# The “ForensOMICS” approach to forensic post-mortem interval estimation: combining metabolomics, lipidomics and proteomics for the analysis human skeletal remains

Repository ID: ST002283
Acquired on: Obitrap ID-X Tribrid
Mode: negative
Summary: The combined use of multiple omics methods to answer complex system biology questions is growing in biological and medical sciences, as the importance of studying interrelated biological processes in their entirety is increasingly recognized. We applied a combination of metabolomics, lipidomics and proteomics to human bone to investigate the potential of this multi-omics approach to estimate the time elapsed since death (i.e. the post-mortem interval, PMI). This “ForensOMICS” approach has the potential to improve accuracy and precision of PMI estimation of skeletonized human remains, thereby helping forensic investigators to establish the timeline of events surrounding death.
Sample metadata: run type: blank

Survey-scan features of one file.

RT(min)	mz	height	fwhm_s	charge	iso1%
0.73	683.420	5.1e4	5	-	-
0.82	485.280	5.6e4	1	-	-
1.51	445.258	2.2e5	2	1	31
1.51	492.107	2.2e5	1	1	25
1.51	517.298	1.3e5	2	1	27
1.51	496.101	7.6e4	1	-	-
1.52	473.253	4.9e4	2	-	-
1.52	438.287	6.1e4	7	-	-
1.53	554.116	4.5e4	3	-	-
1.53	558.117	1.1e5	3	1	32
1.53	556.117	7.5e4	3	-	-
1.53	557.117	6.4e4	2	-	-
1.53	555.117	5.4e4	3	-	-
1.54	531.097	7.6e4	2	1	38
1.54	411.192	6.9e4	5	1	26
1.54	632.202	5.4e4	5	1	18
1.54	552.119	4.6e4	3	-	-
1.54	372.111	1.8e5	5	1	28
1.54	495.122	4.4e4	2	-	-
1.54	529.097	4.3e4	3	-	-
1.54	375.128	4.2e4	4	-	-
1.55	394.261	7.2e5	6	1	24
1.55	439.000	4.8e4	4	-	-
1.56	387.066	5.3e4	4	-	-
1.56	361.149	5.5e4	5	-	-
1.56	431.130	5.2e4	4	-	-
1.57	405.095	8.5e4	3	1	39
1.57	416.085	5.7e4	4	-	-
1.57	432.992	5.1e4	5	-	-
1.57	367.242	7.3e5	9	1	24
1.57	355.034	4.4e5	4	1	13
1.57	530.992	1.9e5	8	1	14
1.57	541.263	8.1e4	6	-	-
1.57	571.350	7.3e4	7	1	41
1.57	364.888	6.7e4	4	-	-
1.57	375.085	6.2e4	4	-	-
1.57	440.034	5.0e4	3	-	-
1.57	393.017	4.5e4	5	-	-
1.57	389.101	1.1e6	4	1	15
1.57	424.039	1.7e5	4	-	-
1.57	413.190	7.3e4	5	-	-
1.57	489.024	6.4e4	5	-	-
1.57	458.267	5.5e4	7	-	-
1.57	516.049	5.5e4	4	-	-
1.57	403.116	4.8e4	4	-	-
1.58	452.191	6.3e4	5	1	29
1.58	604.787	4.6e4	2	-	-
1.58	377.095	9.0e4	4	1	23
1.58	356.115	5.8e4	5	-	-
1.58	539.248	5.7e4	6	-	-
1.58	484.838	5.6e4	4	-	-
1.58	457.264	1.9e5	6	-	-
1.58	382.058	1.8e5	4	1	23
1.58	483.989	5.4e4	3	3	44
1.58	408.973	4.9e4	4	-	-
1.59	386.968	2.4e5	6	1	14
1.59	451.116	2.3e5	4	1	25
1.59	456.806	1.4e5	3	-	-
1.59	370.993	1.0e5	5	-	-
1.59	370.242	6.7e4	8	-	-
1.59	363.165	5.0e4	5	-	-
1.59	364.966	1.6e5	5	-	-
1.59	395.098	4.4e4	4	-	-
1.59	358.839	8.4e4	5	-	-
1.59	576.755	7.1e4	4	-	-
1.59	478.788	6.6e4	4	-	-
1.59	430.957	4.1e4	5	-	-
1.60	434.989	5.1e4	4	-	-
1.60	463.153	2.0e5	4	-	-
1.60	394.095	1.9e5	4	-	-
1.60	367.070	1.7e5	4	1	16
1.60	361.070	5.7e4	3	-	-
1.60	539.136	4.7e4	3	1	33
1.61	448.968	5.0e4	5	-	-
1.61	508.024	4.7e4	4	-	-
1.62	464.156	6.8e4	3	-	-
1.62	467.106	6.1e4	4	-	-
1.62	458.970	6.3e4	6	-	-
1.62	480.999	4.4e4	4	-	-
1.62	525.962	1.8e5	2	-	-
1.62	420.990	1.6e5	5	1	11
1.62	404.103	1.1e5	3	-	-
1.63	377.084	5.2e5	3	1	15
1.63	426.964	1.9e5	3	-	-
1.63	425.964	1.3e5	3	-	-
1.63	439.074	1.3e5	5	1	21
1.63	531.316	7.7e4	4	-	-
1.63	465.247	7.2e4	4	1	37
1.63	437.039	4.8e4	3	-	-
1.63	558.021	1.5e5	3	1	40
1.63	684.972	6.3e4	2	-	-
1.63	440.959	6.2e4	6	-	-
1.63	435.042	5.7e4	3	-	-
1.63	541.158	4.1e4	4	-	-
1.64	476.961	6.9e5	3	1	9
1.64	626.950	9.5e4	3	-	-
1.64	508.967	8.5e4	2	-	-
1.64	501.011	6.8e4	3	-	-
1.64	542.026	5.7e4	3	-	-
1.64	538.016	4.5e4	4	-	-
1.64	560.347	4.3e4	4	-	-
1.64	426.980	4.2e4	4	-	-
1.64	676.947	2.9e5	3	1	14
1.64	517.298	4.9e4	2	-	-
1.64	475.961	1.4e5	3	-	-
1.64	575.958	9.2e4	2	-	-
1.64	809.328	7.4e4	3	1	59
1.64	708.954	6.6e4	3	-	-
1.64	734.969	5.6e4	3	-	-
1.65	726.944	6.5e5	3	1	16
1.65	387.113	5.1e5	6	1	18
1.65	608.017	1.6e5	3	1	25
1.65	758.950	1.3e5	3	-	-
1.65	559.344	1.2e5	4	-	-
1.65	580.993	1.2e5	3	-	-
1.65	374.968	5.3e4	3	-	-
1.65	362.968	5.4e6	4	1	8
1.65	394.974	1.6e6	4	-	-
1.65	526.957	7.1e5	3	1	15
1.65	447.984	8.4e4	3	1	25
1.65	551.007	7.1e4	3	-	-
1.65	627.078	6.6e4	4	-	-
1.65	586.980	5.3e4	3	-	-
1.65	571.026	1.2e5	2	-	-
1.65	545.047	7.6e4	2	-	-
1.65	677.075	7.1e4	3	1	28
1.65	546.177	4.4e4	4	-	-
1.66	776.941	1.0e6	3	1	18
1.66	745.239	2.7e5	3	1	34
1.66	695.242	2.4e5	3	1	25
1.66	541.015	1.4e5	2	-	-
1.66	565.000	1.2e5	3	-	-
1.66	466.978	8.8e4	3	-	-
1.66	859.324	8.2e4	3	-	-
1.66	588.012	6.9e4	3	-	-
1.66	525.020	6.0e4	4	-	-
1.66	499.005	5.9e4	4	-	-
1.66	455.100	5.8e4	9	-	-
1.66	515.036	5.6e4	2	-	-
1.66	858.943	4.6e4	2	-	-
1.66	515.001	4.3e4	3	-	-
1.66	621.022	1.9e5	2	1	20
1.66	492.107	1.7e5	2	1	27
1.66	548.019	1.7e5	3	-	-
1.66	395.977	1.5e5	4	-	-
1.66	808.947	1.5e5	2	1	31
1.66	595.043	1.4e5	2	-	-
1.66	543.031	1.2e5	2	1	20
1.66	549.001	1.2e5	2	-	-
1.66	565.032	1.1e5	2	-	-
1.66	496.101	1.1e5	1	-	-
1.66	510.947	6.8e4	2	-	-
1.66	657.033	5.9e4	2	-	-
1.66	576.954	5.1e4	4	-	-
1.66	623.037	4.5e4	2	-	-
1.66	817.278	4.3e4	3	-	-
1.67	412.965	1.0e7	4	-	-
1.67	826.937	6.9e5	3	1	19
1.67	593.027	2.3e5	2	1	16
1.67	591.012	2.2e5	2	1	36
1.67	497.981	1.8e5	3	1	28
1.67	509.012	1.0e5	3	1	22
1.67	659.049	5.4e4	2	-	-
1.67	662.105	4.9e4	3	-	-
1.67	512.036	4.8e4	1	-	-
1.67	634.054	4.5e4	3	-	-
1.67	667.116	4.5e4	3	-	-
1.67	745.148	4.3e4	3	-	-
1.67	368.975	3.7e6	4	1	8
1.67	444.971	4.4e5	4	1	12
1.67	598.015	2.8e5	2	1	21
1.67	614.998	9.9e4	4	-	-
1.67	712.101	8.5e4	3	-	-
1.67	575.017	7.9e4	3	-	-
1.67	579.013	5.4e4	2	-	-
1.67	516.975	1.5e5	2	-	-
1.67	582.971	6.6e4	1	-	-
1.67	562.033	6.2e4	2	-	-
1.67	547.177	4.3e4	2	-	-
1.68	474.965	9.3e4	3	-	-
1.68	417.226	6.5e4	4	-	-
1.68	860.327	5.4e4	3	-	-
1.68	549.177	4.3e4	2	-	-
1.68	545.028	4.1e4	3	-	-
1.68	413.968	9.3e5	4	1	8
1.68	557.054	4.5e5	2	1	15
1.68	707.147	3.4e5	2	1	26
1.68	559.008	2.2e5	3	1	20
1.68	657.150	1.8e5	2	1	21
1.68	507.058	1.7e5	2	1	21
1.68	876.933	1.3e5	2	1	17
1.68	380.975	1.0e5	4	-	-
1.68	407.167	8.1e4	2	1	22
1.68	723.142	7.5e4	2	-	-
1.68	736.137	5.0e4	2	-	-
1.68	545.008	4.6e4	3	-	-
1.68	498.022	4.4e4	3	-	-
1.68	424.965	8.3e4	4	-	-
1.68	607.050	7.9e4	2	-	-
1.68	898.957	5.5e4	2	-	-
